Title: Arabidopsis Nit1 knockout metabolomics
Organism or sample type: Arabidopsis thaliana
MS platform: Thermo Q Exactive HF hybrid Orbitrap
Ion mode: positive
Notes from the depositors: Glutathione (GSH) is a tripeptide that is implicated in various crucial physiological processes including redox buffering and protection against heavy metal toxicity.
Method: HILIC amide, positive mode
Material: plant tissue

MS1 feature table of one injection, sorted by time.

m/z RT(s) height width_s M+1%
105.9538 97 1.8e6 3 -
195.1229 97 1.7e6 7 10
103.9556 98 4.1e6 3 -
88.0758 98 4.1e6 10 5
121.9663 98 3.2e6 2 -
104.0707 98 2.1e6 2 -
130.1591 98 2.0e6 11 -
322.0924 99 1.4e6 5 17
151.0789 99 2.0e6 3 7
61.0399 100 1.2e6 2 -
123.0475 100 1.2e6 3 -
121.0398 100 9.5e5 6 -
146.0635 101 4.9e6 3 -
139.0503 101 1.6e6 7 8
214.2530 102 3.4e6 3 15
308.1244 102 1.6e6 3 14
96.0445 102 1.5e6 3 -
126.0551 103 9.9e5 3 -
122.0965 103 9.5e5 5 -
61.0399 104 1.2e6 5 -
158.0272 104 4.5e6 18 7
104.0707 104 9.6e5 6 -
87.0554 107 3.2e6 3 4
88.0758 107 4.1e6 13 -
206.1212 107 3.6e6 3 10
146.0635 108 4.9e6 6 -
130.1591 108 1.5e6 6 -
92.0370 108 1.0e6 4 -
163.1330 109 2.3e6 7 -
87.0554 109 1.1e6 3 -
116.0707 110 1.5e6 3 -
387.2018 110 9.6e5 4 25
146.0635 111 4.5e6 3 -
137.0631 112 6.5e6 1 9
122.0965 113 1.2e6 2 -
119.0526 113 1.1e6 2 6
146.0635 113 4.9e6 3 -
535.1815 113 4.7e6 8 26
808.3029 113 3.4e6 10 45
130.0500 113 2.7e6 8 -
813.2582 113 9.5e5 11 46
303.1342 113 9.5e5 4 21
829.2322 114 1.2e6 11 36
130.0864 114 1.1e6 4 -
92.0370 115 1.3e6 8 -
122.0965 116 5.6e6 3 9
146.9804 116 3.0e6 6 -
168.0656 116 2.3e6 18 11
210.0974 117 2.3e6 5 7
91.0543 117 1.7e6 2 -
144.1748 118 2.3e6 3 11
118.0652 119 5.0e6 5 8
147.0441 119 4.3e6 5 9
201.1421 119 3.4e6 3 13
91.0543 119 3.0e6 5 7
180.1020 119 3.0e6 3 9
109.0455 119 1.8e6 7 -
436.2170 119 1.7e6 7 24
436.2092 119 1.5e6 6 21
179.0703 119 1.0e6 5 -
419.1553 119 1.3e6 7 -
155.0703 120 2.0e6 3 -
137.0962 120 2.5e6 3 -
257.1021 121 7.8e6 7 14
464.2129 121 7.0e6 8 23
109.0432 121 2.8e6 7 -
137.0599 121 2.2e6 8 -
316.1392 121 1.1e6 5 15
133.1012 122 4.4e6 4 13
161.0632 122 1.8e6 2 9
388.2334 122 1.3e6 5 23
155.0703 122 5.7e6 4 9
225.0757 122 1.8e6 5 13
95.0492 122 1.5e6 5 -
179.0739 123 2.4e6 5 8
123.0441 123 2.0e6 6 -
146.0602 123 1.7e6 4 -
105.0336 123 1.7e6 5 -
127.1231 123 1.6e6 3 -
207.0767 123 1.6e6 4 -
369.1911 124 5.4e6 4 23
223.1331 124 4.2e6 4 13
130.0500 124 3.5e6 5 -
392.0746 124 2.1e6 5 21
376.1006 124 1.1e6 4 19
130.1591 125 2.5e6 13 -
302.1600 126 7.6e6 5 -
146.0813 126 2.3e6 5 -
432.2595 126 1.4e6 7 33
425.1575 127 3.5e6 5 23
180.0868 127 5.9e6 5 7
165.1275 127 5.7e6 6 12
387.2017 127 5.5e6 6 21
189.1275 127 4.0e6 6 17
183.1381 127 3.6e6 5 11
145.0496 127 2.8e6 5 -
123.0441 127 2.6e6 4 10
85.0285 127 2.5e6 5 3
147.1169 127 2.4e6 6 14
86.0601 127 2.1e6 5 -
149.0962 127 2.0e6 6 10
123.0805 127 1.9e6 7 -
307.0790 127 1.8e6 5 14
167.1068 127 1.7e6 6 10
409.1835 127 1.6e6 5 21
127.0391 127 1.6e6 9 -
296.1707 127 1.3e6 5 -
303.1635 127 1.0e6 5 7
205.0709 127 9.7e5 5 -
102.1278 128 5.2e6 10 -
107.0856 128 3.2e6 6 8
323.0530 128 2.4e6 5 14
220.0818 128 1.9e6 4 13
121.1013 128 1.5e6 6 11
163.0602 128 1.3e6 5 -
105.0700 128 1.0e6 7 -
137.0962 128 6.4e6 3 -
136.0618 128 4.6e6 3 10
155.1543 129 2.9e6 3 12
409.1626 129 3.7e6 4 16
360.0190 129 2.2e6 3 -
149.1326 129 1.9e6 5 11
437.1212 129 1.8e6 4 25
393.1886 129 1.7e6 4 -
421.1471 129 1.7e6 4 19
135.0805 129 1.5e6 5 -
362.0170 129 1.0e6 3 -
136.0618 130 7.6e6 3 6
404.1556 130 2.5e6 7 19
74.5225 130 2.2e6 3 -
103.9556 130 1.9e6 7 -
280.1393 130 1.8e6 4 13
526.2651 130 1.6e6 5 30
416.2645 130 1.4e6 5 27
310.1322 130 1.4e6 5 11
74.5239 130 1.3e6 3 -
121.9663 130 1.3e6 7 -
438.0938 130 1.2e6 3 -
245.1022 130 1.1e6 4 -
101.0598 130 1.0e6 5 -
263.1127 130 9.5e5 4 -
130.0500 132 5.1e6 2 -
224.0767 132 8.0e6 20 -
366.2126 132 7.7e6 4 17
170.1177 132 7.0e6 30 9
319.1502 132 2.4e6 4 14
268.1393 132 2.2e6 4 9
197.1175 132 2.1e6 3 12
187.1330 132 2.1e6 4 10
385.1860 132 1.9e6 4 22
95.0492 132 1.8e6 4 -
376.1969 132 1.6e6 3 21
559.1450 132 1.5e6 2 30
169.1224 132 1.5e6 4 -
350.2177 132 1.4e6 4 -
274.1287 132 1.2e6 4 -
338.1811 132 1.1e6 4 20
250.0936 132 1.1e6 4 -
142.1228 132 9.9e5 19 -
151.1119 132 9.7e5 2 -
207.1018 132 9.5e5 4 -
266.1600 133 1.0e6 4 -
387.1290 135 1.0e6 8 -
100.0758 136 8.5e6 16 -
130.0500 136 5.6e6 5 -
173.0711 136 4.1e6 5 -
282.1550 136 3.6e6 7 14
309.0738 136 1.1e6 4 14
431.3926 137 6.5e6 4 27
188.1283 137 3.4e6 39 -
418.2074 137 3.3e6 5 20
184.0606 137 2.4e6 13 -
91.0543 137 2.0e6 6 7
239.1280 137 1.7e6 6 17
147.0951 137 1.5e6 3 -
189.0395 137 1.2e6 36 -
206.0662 137 1.0e6 8 -
158.1176 137 1.4e6 3 -
316.2121 138 1.4e6 3 16
223.1331 139 5.0e6 7 12
243.0977 139 4.8e6 4 10
205.1225 139 1.3e6 7 -
117.0547 139 1.2e6 5 -
186.0762 139 1.2e6 8 -
99.0442 139 1.1e6 6 -
402.2127 139 1.1e6 7 -
81.0336 139 9.4e5 5 -
130.1591 140 6.5e6 7 9
116.1435 140 1.4e6 3 -
207.1785 141 1.1e6 2 -
283.1213 141 2.6e6 4 11
121.0683 141 2.1e6 4 -
362.1449 141 2.0e6 5 11
183.0654 141 1.8e6 5 12
535.1813 141 1.4e6 8 31
321.0772 141 1.2e6 4 -
170.0813 141 1.2e6 4 -
188.0919 141 1.2e6 12 -
300.1478 141 1.1e6 4 13
403.3614 142 8.3e6 3 26
